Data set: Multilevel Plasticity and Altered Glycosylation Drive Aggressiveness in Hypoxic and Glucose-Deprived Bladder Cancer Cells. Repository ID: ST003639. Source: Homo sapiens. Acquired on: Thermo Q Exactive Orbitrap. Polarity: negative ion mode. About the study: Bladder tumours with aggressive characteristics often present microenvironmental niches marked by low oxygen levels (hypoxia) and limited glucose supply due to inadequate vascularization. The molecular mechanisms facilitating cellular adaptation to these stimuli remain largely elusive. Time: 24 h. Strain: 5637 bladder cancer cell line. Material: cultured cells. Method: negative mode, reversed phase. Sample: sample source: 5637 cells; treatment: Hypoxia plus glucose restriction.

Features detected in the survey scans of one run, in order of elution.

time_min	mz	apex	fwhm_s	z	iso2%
9.55	466.333	1.2e5	8	-	-
9.57	529.282	5.0e5	5	-	-
9.57	275.166	1.3e5	16	-	-
9.57	134.902	9.0e4	12	-	-
9.57	146.975	8.6e4	22	-	-
9.57	116.934	6.4e4	22	-	-
9.57	222.830	4.7e4	28	-	-
9.60	774.532	1.7e5	132	-	-
9.60	408.948	6.5e4	42	-	-
9.60	404.953	4.9e4	61	-	-
9.60	120.056	4.1e4	88	-	-
9.60	92.024	4.1e4	101	-	-
9.62	447.277	2.2e5	5	-	-
9.62	156.865	6.3e4	54	-	-
9.64	406.950	9.6e4	38	-	-
9.64	109.040	4.9e4	108	-	-
9.69	373.261	9.9e4	5	-	-
9.69	185.081	4.8e4	120	-	-
9.71	369.206	2.5e5	5	-	-
9.71	386.196	1.4e5	5	-	-
9.73	372.989	9.0e4	234	-	-
9.73	775.534	8.4e4	139	-	-
9.73	370.992	5.3e4	147	-	-
9.78	239.202	1.3e5	9	-	-
9.78	134.888	5.8e4	18	-	-
9.78	374.986	5.3e4	143	-	-
9.80	134.902	1.2e5	5	-	-
9.80	116.935	5.9e4	11	-	-
9.80	159.939	5.8e4	83	-	-
9.82	251.202	2.7e5	5	-	-
9.82	112.977	2.0e5	30	-	-
9.82	182.974	1.8e5	5	-	-
9.82	745.553	1.4e5	66	-	-
9.82	549.315	5.7e4	5	-	-
9.82	118.899	4.7e4	50	-	-
9.82	106.040	4.5e4	122	-	-
9.84	187.013	5.9e5	123	-	-
9.84	277.182	2.3e5	14	1	-
9.84	552.369	1.2e5	12	1	-
9.84	576.334	1.1e5	8	-	-
